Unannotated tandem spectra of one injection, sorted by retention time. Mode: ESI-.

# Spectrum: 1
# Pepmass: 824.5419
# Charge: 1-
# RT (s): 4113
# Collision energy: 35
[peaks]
764.4364 [100%]
//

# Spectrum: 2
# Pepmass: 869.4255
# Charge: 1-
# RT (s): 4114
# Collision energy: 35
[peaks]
270.2501 [7%]
488.3029 [3%]
506.2522 [21%]
532.2435 [3%]
550.2327 [5%]
619.1328 [4%]
637.2205 [13%]
738.5215 [20%]
748.4760 [6%]
764.2546 [7%]
782.3967 [100%]
808.3896 [7%]
825.2639 [19%]
851.1362 [13%]
852.0091 [7%]
//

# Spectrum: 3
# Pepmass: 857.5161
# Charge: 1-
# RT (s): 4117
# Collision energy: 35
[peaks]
240.9975 [11%]
279.3063 [61%]
297.0858 [4%]
413.4238 [4%]
415.2382 [64%]
433.3635 [4%]
527.7844 [8%]
575.2392 [4%]
577.4332 [100%]
579.3323 [8%]
595.4566 [24%]
725.4517 [4%]
781.6152 [5%]
795.7242 [5%]
811.3038 [11%]
830.5687 [4%]
//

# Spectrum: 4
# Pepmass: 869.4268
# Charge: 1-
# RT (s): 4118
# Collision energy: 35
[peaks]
252.1927 [5%]
270.1290 [13%]
506.3156 [32%]
532.3806 [6%]
619.2857 [5%]
637.3558 [11%]
707.4803 [5%]
725.7828 [4%]
738.1088 [26%]
738.7218 [6%]
764.4393 [6%]
782.4748 [100%]
795.7274 [3%]
808.3251 [5%]
822.2982 [3%]
825.3057 [25%]
847.5540 [6%]
851.1680 [13%]
//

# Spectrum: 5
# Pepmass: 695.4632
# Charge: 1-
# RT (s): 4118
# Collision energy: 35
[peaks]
279.3278 [100%]
415.2232 [77%]
433.2444 [35%]
563.2374 [6%]
590.8593 [3%]
611.1357 [4%]
630.9698 [27%]
649.0432 [7%]
651.1124 [6%]
659.0714 [3%]
//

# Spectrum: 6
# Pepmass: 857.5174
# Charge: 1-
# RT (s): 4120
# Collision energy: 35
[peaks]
241.0354 [15%]
278.8090 [11%]
280.2958 [3%]
297.0916 [11%]
315.3509 [7%]
415.2106 [76%]
417.2087 [4%]
503.1868 [3%]
576.1555 [6%]
577.2568 [100%]
595.4347 [32%]
693.6174 [6%]
772.8797 [4%]
795.2901 [4%]
813.4689 [4%]
//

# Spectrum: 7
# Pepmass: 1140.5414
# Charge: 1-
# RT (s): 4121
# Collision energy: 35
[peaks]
823.6647 [4%]
849.4750 [7%]
866.7086 [10%]
867.4131 [100%]
978.5151 [4%]
993.5959 [3%]
1010.4895 [3%]
1011.5522 [42%]
1047.4266 [10%]
1078.3486 [3%]
1104.2385 [3%]
1122.5588 [74%]
//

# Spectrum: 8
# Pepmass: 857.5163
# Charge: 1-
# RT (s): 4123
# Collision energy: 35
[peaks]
241.1441 [7%]
277.0202 [4%]
279.2782 [100%]
297.1210 [10%]
415.3015 [37%]
417.3491 [6%]
577.3730 [93%]
578.3530 [3%]
579.3939 [6%]
595.2054 [21%]
671.7769 [7%]
770.4831 [4%]
818.9326 [4%]
821.2474 [3%]
839.5756 [5%]
//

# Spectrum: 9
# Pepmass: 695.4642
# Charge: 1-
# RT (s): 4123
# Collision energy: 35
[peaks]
279.2164 [100%]
415.2768 [98%]
433.2446 [31%]
460.1073 [3%]
563.3686 [5%]
630.9507 [37%]
649.1699 [7%]
651.5147 [8%]
653.4086 [6%]
669.5834 [3%]
675.2520 [5%]
//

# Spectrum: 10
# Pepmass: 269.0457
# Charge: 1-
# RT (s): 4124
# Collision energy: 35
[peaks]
149.0111 [32%]
150.9341 [7%]
159.0733 [5%]
180.9674 [5%]
183.0010 [8%]
196.9813 [5%]
201.1650 [21%]
209.2549 [3%]
223.1306 [7%]
225.0266 [100%]
226.0698 [9%]
227.2180 [14%]
241.1971 [9%]
251.2078 [34%]
253.9534 [4%]
//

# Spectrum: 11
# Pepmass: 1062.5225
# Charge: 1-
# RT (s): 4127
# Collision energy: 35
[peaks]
308.2447 [77%]
348.2139 [7%]
376.2122 [13%]
387.3252 [3%]
406.8176 [7%]
667.0555 [8%]
717.0836 [11%]
752.7355 [10%]
789.4963 [4%]
915.2113 [10%]
916.7721 [7%]
933.3060 [7%]
933.9421 [7%]
951.2347 [4%]
982.3428 [32%]
987.4818 [8%]
990.4147 [5%]
1000.2617 [70%]
1008.0565 [7%]
1015.0138 [5%]
1016.9907 [7%]
1018.8076 [10%]
1026.2777 [34%]
1027.0647 [4%]
1028.8070 [8%]
1043.4120 [3%]
1044.4733 [100%]
//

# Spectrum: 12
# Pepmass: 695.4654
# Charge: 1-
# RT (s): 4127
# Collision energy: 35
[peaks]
279.2804 [100%]
281.3510 [4%]
401.1941 [5%]
415.2990 [76%]
433.2568 [32%]
631.0152 [24%]
648.9257 [5%]
651.0392 [5%]
659.2172 [4%]
675.3722 [3%]
677.0988 [4%]
//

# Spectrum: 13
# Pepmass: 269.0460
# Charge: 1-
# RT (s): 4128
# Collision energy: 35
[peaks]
117.0267 [6%]
148.9963 [24%]
151.0528 [9%]
158.9835 [12%]
181.1614 [12%]
183.0677 [14%]
184.0956 [5%]
184.9935 [4%]
196.9834 [10%]
201.1007 [25%]
202.1070 [3%]
211.0654 [3%]
223.1336 [5%]
224.0213 [7%]
225.0831 [100%]
227.0095 [18%]
240.9237 [4%]
251.2288 [17%]
252.9850 [3%]
254.1759 [9%]
//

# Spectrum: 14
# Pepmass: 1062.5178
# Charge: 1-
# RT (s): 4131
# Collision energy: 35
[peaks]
307.9243 [29%]
719.0764 [3%]
727.5192 [4%]
744.9135 [3%]
788.6862 [5%]
789.4390 [16%]
897.6713 [3%]
933.6444 [7%]
972.4795 [5%]
982.3811 [5%]
987.5356 [6%]
999.9379 [17%]
1000.5784 [43%]
1008.5176 [6%]
1016.1104 [18%]
1018.1436 [14%]
1026.5068 [28%]
1041.8132 [5%]
1043.8650 [12%]
1044.5023 [100%]
//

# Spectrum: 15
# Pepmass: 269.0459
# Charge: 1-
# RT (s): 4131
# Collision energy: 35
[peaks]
149.0741 [27%]
151.1288 [30%]
181.0251 [20%]
182.1888 [3%]
183.1237 [17%]
184.0932 [4%]
193.0194 [3%]
197.2217 [9%]
201.1945 [23%]
213.2428 [4%]
223.1798 [3%]
225.2046 [100%]
226.2861 [28%]
227.2321 [28%]
227.9664 [6%]
241.1754 [7%]
251.2283 [23%]
254.2809 [4%]
//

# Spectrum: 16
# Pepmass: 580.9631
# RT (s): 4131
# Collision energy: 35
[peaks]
218.9883 [7%]
227.0266 [3%]
239.1156 [6%]
281.0541 [13%]
285.1624 [27%]
312.6871 [4%]
319.1896 [5%]
331.1241 [22%]
381.1948 [10%]
384.7539 [3%]
432.0076 [4%]
508.3244 [3%]
509.1830 [4%]
518.9888 [4%]
534.9153 [4%]
536.6399 [39%]
537.2695 [100%]
544.2532 [12%]
551.1620 [3%]
562.8146 [10%]
//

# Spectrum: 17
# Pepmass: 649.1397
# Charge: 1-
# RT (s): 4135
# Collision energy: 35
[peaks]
587.3456 [3%]
588.1783 [4%]
603.0483 [6%]
605.1398 [100%]
613.1231 [5%]
630.3655 [5%]
631.2098 [8%]
//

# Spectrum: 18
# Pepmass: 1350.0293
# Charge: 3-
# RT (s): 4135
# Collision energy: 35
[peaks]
667.1433 [7%]
889.2145 [13%]
1003.4667 [22%]
1202.0454 [9%]
1309.8745 [31%]
1329.5309 [100%]
1332.5161 [17%]
1333.5385 [15%]
1370.8633 [18%]
1575.5282 [9%]
//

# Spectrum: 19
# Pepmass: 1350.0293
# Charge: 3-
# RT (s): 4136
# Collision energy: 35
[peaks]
668.3232 [35%]
1301.0588 [70%]
1314.4407 [64%]
1329.9465 [100%]
1667.3850 [27%]
1759.4943 [17%]
//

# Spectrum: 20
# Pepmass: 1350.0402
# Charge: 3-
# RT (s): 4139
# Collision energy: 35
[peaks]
572.1023 [10%]
1077.7119 [9%]
1304.7162 [48%]
1308.1691 [20%]
1322.4102 [19%]
1323.6953 [41%]
1329.7915 [100%]
1335.2856 [7%]
1368.7937 [10%]
//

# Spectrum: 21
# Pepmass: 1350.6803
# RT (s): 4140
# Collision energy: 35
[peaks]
670.7026 [10%]
960.6321 [11%]
1317.9177 [5%]
1324.1550 [12%]
1327.2795 [11%]
1328.1001 [100%]
1330.0974 [43%]
1333.4551 [7%]
//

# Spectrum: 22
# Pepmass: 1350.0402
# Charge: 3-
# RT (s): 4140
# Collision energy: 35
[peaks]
511.2693 [26%]
1031.5581 [40%]
1235.7570 [43%]
1305.3540 [35%]
1318.9294 [15%]
1322.2306 [25%]
1329.5764 [100%]
//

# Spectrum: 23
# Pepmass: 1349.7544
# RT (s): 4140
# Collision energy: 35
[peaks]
989.2706 [11%]
1020.4677 [19%]
1215.6357 [10%]
1297.8010 [100%]
1321.5942 [71%]
1324.1953 [45%]
1328.9562 [14%]
1331.6136 [10%]
//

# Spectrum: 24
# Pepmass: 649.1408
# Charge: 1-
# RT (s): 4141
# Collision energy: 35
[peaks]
374.8920 [3%]
602.5126 [5%]
605.2525 [100%]
613.0251 [5%]
630.4318 [4%]
//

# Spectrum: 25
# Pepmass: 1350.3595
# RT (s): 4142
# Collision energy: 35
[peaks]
1295.7103 [47%]
1305.9668 [34%]
1311.0922 [80%]
1319.7516 [60%]
1323.5597 [100%]
1325.7480 [95%]
1329.8860 [46%]
//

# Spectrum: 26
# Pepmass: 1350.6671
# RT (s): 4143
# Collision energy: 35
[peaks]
1133.1587 [10%]
1252.2007 [7%]
1252.9524 [8%]
1287.9542 [23%]
1311.4917 [25%]
1329.9094 [100%]
//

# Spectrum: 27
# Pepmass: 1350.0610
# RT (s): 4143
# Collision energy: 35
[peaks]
820.0523 [16%]
1158.5215 [25%]
1223.8481 [35%]
1233.3029 [50%]
1303.4027 [30%]
1310.0742 [100%]
1319.4628 [38%]
1323.5769 [20%]
1326.6042 [71%]
1329.2789 [66%]
//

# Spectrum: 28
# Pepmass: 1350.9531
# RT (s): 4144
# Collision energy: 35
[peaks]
911.8734 [17%]
1174.5840 [46%]
1188.4924 [26%]
1319.0681 [100%]
1328.3229 [41%]
//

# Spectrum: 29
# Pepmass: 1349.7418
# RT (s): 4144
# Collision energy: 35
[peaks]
794.8284 [11%]
1299.9147 [29%]
1321.3677 [20%]
1326.8652 [100%]
1328.2549 [13%]
1329.3549 [56%]
1330.8198 [13%]
//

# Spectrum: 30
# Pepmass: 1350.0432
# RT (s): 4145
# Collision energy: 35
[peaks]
537.2109 [55%]
1287.9954 [29%]
1304.2727 [16%]
1312.1538 [100%]
1312.7949 [64%]
1314.5552 [88%]
1319.3862 [66%]
1320.2557 [50%]
1322.5759 [20%]
1326.8185 [64%]
1328.7407 [64%]
1329.4446 [88%]
//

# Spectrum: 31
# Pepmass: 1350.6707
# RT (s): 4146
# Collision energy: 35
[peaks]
1306.8485 [9%]
1312.8845 [18%]
1320.6849 [18%]
1325.7202 [64%]
1328.0376 [41%]
1329.1925 [100%]
1330.0844 [19%]
//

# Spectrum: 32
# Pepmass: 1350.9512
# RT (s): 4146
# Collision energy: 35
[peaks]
1043.6044 [9%]
1264.2144 [11%]
1301.4614 [21%]
1304.5286 [27%]
1306.3584 [34%]
1315.5310 [21%]
1323.8010 [28%]
1330.2642 [100%]
1335.6367 [14%]
//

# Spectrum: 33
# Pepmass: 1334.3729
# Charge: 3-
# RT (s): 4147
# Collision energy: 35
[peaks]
1285.1871 [4%]
1295.0312 [14%]
1299.3363 [12%]
1300.1321 [7%]
1303.7290 [6%]
1305.0017 [35%]
1309.0770 [7%]
1309.7689 [100%]
1313.6069 [7%]
1314.2916 [12%]
1319.5585 [18%]
//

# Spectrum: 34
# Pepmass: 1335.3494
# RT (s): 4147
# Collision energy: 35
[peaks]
1285.2710 [6%]
1295.1930 [17%]
1299.9517 [21%]
1303.9261 [6%]
1305.4171 [31%]
1309.3191 [6%]
1309.9852 [100%]
1314.1589 [9%]
1314.8707 [8%]
1319.5188 [9%]
1320.1879 [11%]
//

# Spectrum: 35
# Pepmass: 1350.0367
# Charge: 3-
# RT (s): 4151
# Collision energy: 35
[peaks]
837.2524 [21%]
979.1135 [23%]
1323.3862 [46%]
1326.6384 [72%]
1328.0767 [100%]
1329.1763 [62%]
1330.6475 [48%]
1333.8528 [24%]
1335.6406 [20%]
//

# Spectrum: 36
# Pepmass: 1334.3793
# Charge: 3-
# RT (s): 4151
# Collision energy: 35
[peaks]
1285.2908 [3%]
1295.0681 [15%]
1299.2369 [7%]
1299.8719 [13%]
1303.7290 [4%]
1305.0294 [32%]
1309.6769 [100%]
1313.6884 [12%]
1314.5490 [9%]
1319.5249 [18%]
//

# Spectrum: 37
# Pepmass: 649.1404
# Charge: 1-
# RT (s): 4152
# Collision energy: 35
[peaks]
397.3058 [52%]
415.2712 [26%]
605.1483 [100%]
//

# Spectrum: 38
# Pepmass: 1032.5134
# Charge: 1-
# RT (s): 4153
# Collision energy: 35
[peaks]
285.9846 [4%]
290.1730 [6%]
308.0216 [100%]
352.3179 [7%]
398.0912 [3%]
428.5142 [6%]
511.3111 [8%]
561.2279 [10%]
571.2373 [5%]
588.5648 [3%]
625.9895 [16%]
666.2719 [26%]
685.3597 [5%]
753.6600 [5%]
865.5844 [3%]
876.3792 [9%]
901.5326 [5%]
903.2985 [8%]
910.4985 [14%]
944.7731 [9%]
970.4614 [25%]
976.2135 [7%]
1014.3054 [17%]
//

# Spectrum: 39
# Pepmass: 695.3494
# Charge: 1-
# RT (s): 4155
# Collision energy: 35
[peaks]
279.2712 [84%]
397.2180 [6%]
415.2902 [83%]
433.2862 [27%]
631.0082 [29%]
649.2003 [100%]
651.0417 [4%]
//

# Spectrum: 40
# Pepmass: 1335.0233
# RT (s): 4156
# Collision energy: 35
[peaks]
1284.7969 [4%]
1288.8259 [3%]
1295.0125 [24%]
1299.0361 [8%]
1299.8936 [24%]
1303.6390 [8%]
1304.9464 [40%]
1309.2471 [38%]
1309.8757 [100%]
1313.7704 [24%]
1314.6323 [7%]
1318.5364 [4%]
1319.6104 [24%]
//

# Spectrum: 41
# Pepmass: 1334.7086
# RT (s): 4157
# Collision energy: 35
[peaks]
1284.6113 [5%]
1294.2891 [6%]
1294.9777 [11%]
1298.9100 [8%]
1299.6793 [15%]
1303.3693 [6%]
1304.2871 [9%]
1304.8979 [24%]
1309.4468 [100%]
1312.9004 [3%]
1313.5521 [7%]
1314.2419 [14%]
1318.9398 [5%]
1319.5870 [14%]
//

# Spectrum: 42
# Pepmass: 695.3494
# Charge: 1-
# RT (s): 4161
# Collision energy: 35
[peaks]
279.2413 [52%]
397.2216 [10%]
415.2490 [46%]
433.2736 [19%]
631.0136 [13%]
649.1981 [100%]
//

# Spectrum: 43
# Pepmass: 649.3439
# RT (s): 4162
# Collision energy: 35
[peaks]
235.2581 [4%]
251.2513 [5%]
253.1270 [4%]
287.1500 [3%]
397.2693 [100%]
415.2330 [44%]
605.2631 [88%]
//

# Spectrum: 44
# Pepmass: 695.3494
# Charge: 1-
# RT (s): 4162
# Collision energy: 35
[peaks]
279.2763 [100%]
280.3374 [6%]
400.7205 [3%]
415.2850 [93%]
416.3426 [9%]
433.2269 [37%]
434.2712 [7%]
632.1394 [5%]
649.2806 [9%]
650.2504 [37%]
652.1135 [5%]
//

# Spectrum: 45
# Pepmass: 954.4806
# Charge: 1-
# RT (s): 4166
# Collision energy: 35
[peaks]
292.2144 [3%]
309.2160 [5%]
310.2526 [6%]
327.2454 [29%]
545.2798 [13%]
546.3118 [4%]
563.3836 [11%]
589.4495 [4%]
694.3443 [6%]
740.2999 [3%]
806.5334 [3%]
823.3779 [10%]
849.3974 [62%]
867.3540 [100%]
893.5071 [5%]
910.2888 [22%]
935.6323 [8%]
936.3626 [62%]
//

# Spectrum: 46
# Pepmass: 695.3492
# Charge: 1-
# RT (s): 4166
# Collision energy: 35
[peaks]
279.1838 [85%]
397.2033 [10%]
415.2577 [67%]
433.2159 [44%]
472.3937 [4%]
631.0463 [33%]
634.3187 [4%]
635.2898 [3%]
649.1823 [100%]
651.3832 [7%]
652.3684 [4%]
677.3749 [4%]
//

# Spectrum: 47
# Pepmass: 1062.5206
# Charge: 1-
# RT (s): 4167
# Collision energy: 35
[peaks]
306.0444 [14%]
308.1990 [99%]
337.1302 [6%]
376.0931 [13%]
479.1927 [4%]
676.6882 [4%]
717.4910 [4%]
727.4286 [5%]
753.2415 [12%]
789.0669 [4%]
840.4829 [4%]
871.5338 [9%]
897.4877 [6%]
899.3943 [7%]
933.3228 [27%]
982.2134 [17%]
986.3943 [3%]
990.1609 [5%]
999.1951 [16%]
1000.4406 [79%]
1007.0659 [6%]
1008.4873 [10%]
1018.1824 [7%]
1026.2014 [33%]
1026.8684 [4%]
1043.4065 [13%]
1044.4674 [100%]
//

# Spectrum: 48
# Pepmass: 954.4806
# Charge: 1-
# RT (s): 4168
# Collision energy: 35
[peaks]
291.3227 [3%]
309.1599 [4%]
310.1509 [9%]
311.1898 [3%]
327.2023 [33%]
328.2203 [17%]
545.3610 [14%]
546.4939 [15%]
563.4279 [6%]
564.4325 [5%]
589.1957 [4%]
590.2194 [5%]
677.3349 [4%]
694.3544 [4%]
695.5021 [5%]
823.2204 [5%]
824.4468 [12%]
834.4599 [4%]
849.5931 [20%]
850.3759 [47%]
867.3524 [26%]
868.5137 [100%]
893.6247 [7%]
894.5374 [7%]
910.6080 [6%]
911.5184 [22%]
936.6215 [28%]
937.5000 [66%]
//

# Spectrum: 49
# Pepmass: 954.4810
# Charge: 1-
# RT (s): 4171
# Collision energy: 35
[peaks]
291.3280 [3%]
309.2039 [5%]
310.2297 [6%]
327.2227 [34%]
545.3987 [16%]
563.3089 [8%]
589.2900 [7%]
694.3574 [3%]
806.3819 [4%]
823.5028 [11%]
849.3481 [69%]
866.5607 [14%]
867.4483 [100%]
893.5262 [7%]
910.4119 [21%]
935.7822 [17%]
936.4191 [68%]
//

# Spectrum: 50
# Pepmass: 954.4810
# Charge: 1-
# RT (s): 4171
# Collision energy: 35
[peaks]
310.2809 [10%]
327.2780 [23%]
328.2184 [10%]
545.3897 [11%]
546.3630 [10%]
563.3851 [4%]
564.3908 [4%]
676.4044 [4%]
677.4061 [4%]
793.2945 [5%]
807.3981 [4%]
824.5396 [15%]
834.5655 [4%]
849.2252 [8%]
850.4468 [54%]
867.4340 [20%]
868.5252 [100%]
894.4075 [6%]
910.5110 [6%]
911.4153 [19%]
936.8804 [19%]
937.5000 [60%]
//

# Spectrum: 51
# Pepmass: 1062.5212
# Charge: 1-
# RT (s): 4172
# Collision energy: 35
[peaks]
306.1021 [8%]
307.1686 [5%]
308.2092 [100%]
376.2561 [9%]
727.3033 [5%]
731.8108 [3%]
897.4144 [4%]
933.0544 [15%]
933.6555 [8%]
946.7294 [4%]
969.3962 [7%]
981.4417 [4%]
982.5927 [7%]
1000.3726 [65%]
1003.6320 [7%]
1008.2937 [13%]
1015.8530 [17%]
1018.5973 [3%]
1025.5854 [17%]
1026.4415 [38%]
1029.2767 [4%]
1043.6202 [41%]
1044.4437 [75%]
//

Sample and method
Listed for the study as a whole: Petroselinum crispum, blank sample
MS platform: LTQ-FT (Thermo Fisher Scientific)
Sample: cultivar: Paramount; tissue: shoot; treatment: greenhouse grown, 34S labeled
Title: LC-MS analysis of parsley
Repository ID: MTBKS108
